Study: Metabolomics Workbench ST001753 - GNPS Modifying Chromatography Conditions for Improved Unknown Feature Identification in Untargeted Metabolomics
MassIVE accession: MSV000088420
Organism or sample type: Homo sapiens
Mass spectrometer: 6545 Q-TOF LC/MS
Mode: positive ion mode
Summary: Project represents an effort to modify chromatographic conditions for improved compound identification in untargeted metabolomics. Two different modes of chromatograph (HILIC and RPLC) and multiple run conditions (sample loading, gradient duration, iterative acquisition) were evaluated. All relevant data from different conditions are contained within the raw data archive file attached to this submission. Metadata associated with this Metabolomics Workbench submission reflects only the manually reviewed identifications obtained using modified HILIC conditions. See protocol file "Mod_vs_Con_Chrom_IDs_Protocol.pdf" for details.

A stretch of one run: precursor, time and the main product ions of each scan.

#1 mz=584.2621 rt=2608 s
#MZ	rel. int.
286.130	21
297.122	7
298.127	7
299.138	76
300.140	4
584.259	100

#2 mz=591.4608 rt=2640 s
#MZ	rel. int.
275.195	1
277.216	1
279.231	1
311.219	2
339.250	18
340.251	1
401.342	1
419.352	1
545.454	1
555.439	2
559.394	1
573.452	3
574.451	1
591.459	100

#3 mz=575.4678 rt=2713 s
#MZ	rel. int.
69.070	7
81.070	14
83.085	8
97.101	6
105.069	6
109.101	5
121.102	9
123.117	12
125.095	7
155.106	7
157.083	7
171.100	15
217.195	7
265.214	12
277.216	8
279.229	11
291.229	8
389.342	8
403.356	13
433.329	10
443.353	8
445.330	7
461.361	19
521.434	15
539.445	22
557.455	74
558.459	7
575.462	100

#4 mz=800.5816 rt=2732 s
#MZ	rel. int.
184.073	59
185.076	4
782.567	100
783.570	11
800.573	6

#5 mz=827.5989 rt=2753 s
#MZ	rel. int.
86.095	3
184.072	74
185.076	12
186.077	2
769.472	3
809.584	100
810.589	9
827.592	19

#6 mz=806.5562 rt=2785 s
#MZ	rel. int.
59.073	22
86.097	2
184.072	100
185.076	3
222.089	13
282.107	2
310.177	4
341.122	9
354.134	3
366.202	4
425.217	3
477.319	3
478.326	3
537.340	23
538.340	2
550.349	5
606.414	6
621.434	12
649.431	3
650.439	16
651.441	2
661.467	32
662.467	4
689.463	2
690.470	4
706.466	2
760.545	2
806.553	29

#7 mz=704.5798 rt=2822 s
#MZ	rel. int.
184.073	100
185.074	16
704.574	16

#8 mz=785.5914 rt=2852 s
#MZ	rel. int.
184.073	83
185.076	12
785.589	100

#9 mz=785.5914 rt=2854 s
#MZ	rel. int.
184.073	81
185.075	10
785.588	100

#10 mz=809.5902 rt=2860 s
#MZ	rel. int.
184.073	93
185.076	11
809.588	100

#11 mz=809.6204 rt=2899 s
#MZ	rel. int.
146.980	2
184.072	100
626.517	3
750.511	6

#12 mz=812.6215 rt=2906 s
#MZ	rel. int.
184.073	86
812.616	100

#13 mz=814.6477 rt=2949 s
#MZ	rel. int.
86.097	3
184.073	100
185.076	11
186.077	9

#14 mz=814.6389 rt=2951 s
#MZ	rel. int.
184.073	100
185.076	6
814.633	94

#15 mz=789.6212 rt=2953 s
#MZ	rel. int.
184.073	100
185.075	10
605.548	3
789.619	98

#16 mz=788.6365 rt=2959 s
#MZ	rel. int.
184.072	100
185.075	4

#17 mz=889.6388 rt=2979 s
#MZ	rel. int.
86.096	3
638.581	4
762.575	8
821.649	100
822.653	16
889.638	13

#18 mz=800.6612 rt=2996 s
#MZ	rel. int.
151.142	3
184.073	100
185.075	10
186.077	2
281.731	2
800.662	56

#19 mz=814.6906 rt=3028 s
#MZ	rel. int.
184.072	100
185.076	12
814.686	47

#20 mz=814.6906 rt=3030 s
#MZ	rel. int.
184.073	100
185.076	12
814.687	46

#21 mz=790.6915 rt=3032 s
#MZ	rel. int.
184.072	100
185.076	11
790.686	46

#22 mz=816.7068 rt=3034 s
#MZ	rel. int.
184.073	100
185.075	13
816.702	60

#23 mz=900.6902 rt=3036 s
#MZ	rel. int.
73.062	1
125.000	2
146.981	2
184.072	53
307.203	2
326.004	2
569.432	2
813.020	1
824.662	4
839.678	2
841.615	2
868.622	1
900.686	100

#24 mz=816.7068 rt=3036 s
#MZ	rel. int.
86.096	3
184.073	100
185.075	13
816.702	50

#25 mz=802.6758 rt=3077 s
#MZ	rel. int.
125.000	2
184.073	100
185.075	4
802.670	66

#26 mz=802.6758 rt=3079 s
#MZ	rel. int.
184.073	100
185.074	2
802.670	62

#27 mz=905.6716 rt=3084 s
#MZ	rel. int.
86.098	3
778.607	8
837.680	100
838.684	19
905.671	15

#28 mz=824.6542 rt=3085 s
#MZ	rel. int.
85.102	6
86.095	9
140.037	1
158.952	1
184.071	7
369.357	5
416.804	2
493.379	3
494.835	3
528.403	2
574.462	1
641.580	2
642.609	3
731.966	2
732.398	2
757.640	2
765.495	3
765.571	20
766.370	1
766.576	3
766.604	3
766.709	1
769.426	4
806.576	1
809.554	1
809.591	1
810.578	6
824.654	100

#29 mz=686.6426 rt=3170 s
#MZ	rel. int.
71.086	1
89.057	1
123.116	1
184.070	1
297.084	1
368.336	1
461.351	1
530.265	1
677.411	1
686.640	100

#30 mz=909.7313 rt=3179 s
#MZ	rel. int.
46.066	6
94.071	5
149.131	5
213.163	6
231.207	5
245.230	6
257.183	5
272.102	6
283.201	11
347.236	6
505.416	5
547.470	7
572.474	7
573.481	7
574.495	13
595.469	21
597.483	11
620.471	5
655.238	5
805.641	5
841.489	7
874.623	5
874.698	24
875.708	100
876.045	5
